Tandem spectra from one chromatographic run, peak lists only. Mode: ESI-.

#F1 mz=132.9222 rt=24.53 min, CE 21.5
strong (>30%): 115.919
medium (5-30%): 132.922
weak (<5%): 100.932 116.920

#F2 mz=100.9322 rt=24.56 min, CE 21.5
strong (>30%): 100.932
medium (5-30%): 69.906

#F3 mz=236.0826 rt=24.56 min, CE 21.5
strong (>30%): 178.040 176.024 236.082 91.930 174.009
medium (5-30%): 103.919 168.044 135.993 129.943

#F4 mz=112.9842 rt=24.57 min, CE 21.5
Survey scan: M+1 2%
strong (>30%): 68.994
medium (5-30%): 112.984

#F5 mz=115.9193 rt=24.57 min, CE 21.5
strong (>30%): 115.919
medium (5-30%): 99.924

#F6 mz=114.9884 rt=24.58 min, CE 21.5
strong (>30%): 99.924 68.994
medium (5-30%): 97.930 114.988 112.133
weak (<5%): 80.060

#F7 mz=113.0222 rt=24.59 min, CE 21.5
strong (>30%): 68.994

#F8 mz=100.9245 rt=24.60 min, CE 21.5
strong (>30%): 100.924
weak (<5%): 85.066

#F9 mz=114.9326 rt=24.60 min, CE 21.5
strong (>30%): 114.933 68.994 99.924
medium (5-30%): 70.095 97.930
weak (<5%): 71.049 57.940 50.042

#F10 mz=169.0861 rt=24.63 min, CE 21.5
strong (>30%): 125.096 169.086
medium (5-30%): 71.049 120.076

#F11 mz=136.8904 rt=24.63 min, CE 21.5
strong (>30%): 136.891
medium (5-30%): 93.033
weak (<5%): 93.044

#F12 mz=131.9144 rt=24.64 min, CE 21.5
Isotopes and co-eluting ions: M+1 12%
strong (>30%): 115.919
medium (5-30%): 99.924 100.932
weak (<5%): 54.948

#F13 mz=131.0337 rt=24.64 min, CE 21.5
strong (>30%): 113.925 99.924 87.044
medium (5-30%): 85.064 131.033 94.007

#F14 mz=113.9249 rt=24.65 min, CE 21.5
strong (>30%): 68.994 69.998 113.925
weak (<5%): 97.930 59.049

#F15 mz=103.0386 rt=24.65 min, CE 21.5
strong (>30%): 57.033
medium (5-30%): 103.039 59.049 100.924

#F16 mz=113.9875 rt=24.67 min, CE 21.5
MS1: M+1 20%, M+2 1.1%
strong (>30%): 68.994 69.997
medium (5-30%): 113.988 69.993 97.930

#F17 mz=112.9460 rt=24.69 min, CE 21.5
strong (>30%): 68.994

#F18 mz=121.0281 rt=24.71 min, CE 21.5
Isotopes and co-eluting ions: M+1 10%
strong (>30%): 121.028
medium (5-30%): 71.111 73.276 92.148 84.987

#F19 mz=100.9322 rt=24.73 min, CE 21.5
strong (>30%): 100.932 100.924 99.924
medium (5-30%): 100.945

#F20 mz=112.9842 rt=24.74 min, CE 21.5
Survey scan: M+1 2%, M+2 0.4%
strong (>30%): 68.994
medium (5-30%): 112.984

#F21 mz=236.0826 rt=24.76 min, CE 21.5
strong (>30%): 178.040 176.024 236.082
medium (5-30%): 103.918 91.930 174.009 190.928

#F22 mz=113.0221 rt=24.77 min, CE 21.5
strong (>30%): 68.994

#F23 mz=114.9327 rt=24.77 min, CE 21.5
strong (>30%): 114.933 68.994 99.924
medium (5-30%): 71.104 97.930
weak (<5%): 94.957 64.995

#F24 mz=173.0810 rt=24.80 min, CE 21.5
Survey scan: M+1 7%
strong (>30%): 173.081 111.080
medium (5-30%): 129.878 116.927 93.104 59.012 115.919 124.999 150.091

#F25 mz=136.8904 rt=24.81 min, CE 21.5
strong (>30%): 136.890
medium (5-30%): 93.033
weak (<5%): 93.044 53.067

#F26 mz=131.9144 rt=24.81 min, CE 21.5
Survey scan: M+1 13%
strong (>30%): 115.919
medium (5-30%): 70.144 99.924
weak (<5%): 70.148 100.932 67.839 103.695 61.443 52.656 58.519

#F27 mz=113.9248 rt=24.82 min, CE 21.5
strong (>30%): 68.994 69.998 113.925
weak (<5%): 59.049 97.930 57.033

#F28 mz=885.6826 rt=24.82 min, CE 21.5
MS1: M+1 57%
strong (>30%): 70.404
medium (5-30%): 350.950 110.326 170.756 126.265 77.252 367.346 64.495 214.468 75.850

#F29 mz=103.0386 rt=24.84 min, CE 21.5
strong (>30%): 57.033 59.049
medium (5-30%): 103.038 100.924 59.975

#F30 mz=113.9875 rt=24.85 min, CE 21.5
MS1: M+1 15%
strong (>30%): 68.994 69.997
medium (5-30%): 69.992 113.987 97.930
weak (<5%): 57.033 59.049

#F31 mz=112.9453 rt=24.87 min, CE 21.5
strong (>30%): 68.994

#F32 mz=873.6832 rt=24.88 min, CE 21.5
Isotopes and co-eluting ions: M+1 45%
strong (>30%): 736.903 460.804 76.944 76.046 64.045

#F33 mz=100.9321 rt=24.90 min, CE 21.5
strong (>30%): 100.932 100.924 99.924
medium (5-30%): 100.944
weak (<5%): 101.023

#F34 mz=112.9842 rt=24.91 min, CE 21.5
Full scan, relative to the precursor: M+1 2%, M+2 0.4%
strong (>30%): 68.994
medium (5-30%): 112.984

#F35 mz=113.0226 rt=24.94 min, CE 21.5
strong (>30%): 68.994

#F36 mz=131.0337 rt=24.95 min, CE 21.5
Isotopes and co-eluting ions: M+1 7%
strong (>30%): 113.925 99.924 87.044 131.033
medium (5-30%): 86.864

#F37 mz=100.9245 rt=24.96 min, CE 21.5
strong (>30%): 100.932 100.924 99.924
medium (5-30%): 100.944

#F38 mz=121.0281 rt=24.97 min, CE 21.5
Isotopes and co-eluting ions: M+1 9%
strong (>30%): 121.028
medium (5-30%): 61.065 112.910

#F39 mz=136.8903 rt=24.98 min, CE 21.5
strong (>30%): 136.890
medium (5-30%): 93.033
weak (<5%): 93.044 66.065

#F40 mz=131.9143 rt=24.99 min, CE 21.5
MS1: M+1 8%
strong (>30%): 115.919
medium (5-30%): 70.089 99.924
weak (<5%): 100.932

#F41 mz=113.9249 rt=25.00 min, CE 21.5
strong (>30%): 68.994 69.998 113.925
medium (5-30%): 97.930
weak (<5%): 59.049 85.976 61.040

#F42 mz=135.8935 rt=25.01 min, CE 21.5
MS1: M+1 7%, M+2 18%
strong (>30%): 135.893 70.344
medium (5-30%): 93.033 117.256
weak (<5%): 84.534 115.606 68.062 111.385

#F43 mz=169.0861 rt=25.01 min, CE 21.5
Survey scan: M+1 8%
strong (>30%): 125.096 169.086
medium (5-30%): 97.064 55.039 139.838

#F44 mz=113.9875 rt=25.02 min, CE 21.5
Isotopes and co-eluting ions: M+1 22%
strong (>30%): 68.994 69.998
medium (5-30%): 113.988
weak (<5%): 59.049 97.930 65.984

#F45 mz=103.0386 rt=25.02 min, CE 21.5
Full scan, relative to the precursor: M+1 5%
strong (>30%): 57.033 59.049
medium (5-30%): 103.038 100.925

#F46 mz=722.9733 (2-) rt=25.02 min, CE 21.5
strong (>30%): 279.233
medium (5-30%): 415.225 277.217 280.236 413.210 1165.707 722.970 1166.711 152.994 416.230 591.355
weak (<5%): 1167.719 278.220 591.861 414.214

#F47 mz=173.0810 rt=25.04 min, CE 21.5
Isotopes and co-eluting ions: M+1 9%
strong (>30%): 173.081 111.080
medium (5-30%): 116.927 115.919 59.012 132.035

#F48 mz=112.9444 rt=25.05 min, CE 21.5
strong (>30%): 68.994

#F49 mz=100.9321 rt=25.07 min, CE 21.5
strong (>30%): 100.932 100.924 99.924
medium (5-30%): 100.944
weak (<5%): 101.023

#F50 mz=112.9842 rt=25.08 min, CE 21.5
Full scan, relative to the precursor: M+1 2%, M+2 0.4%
strong (>30%): 68.994
medium (5-30%): 112.984

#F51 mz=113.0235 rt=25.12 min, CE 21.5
strong (>30%): 68.994

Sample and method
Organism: Solanum lycopersicum
Acquired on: Thermo Q Exactive Plus Orbitrap
Material: roots
Strain: Moneymaker
Treatment: control (no waterlogging)
Method: C30 reversed phase, negative mode
Extract: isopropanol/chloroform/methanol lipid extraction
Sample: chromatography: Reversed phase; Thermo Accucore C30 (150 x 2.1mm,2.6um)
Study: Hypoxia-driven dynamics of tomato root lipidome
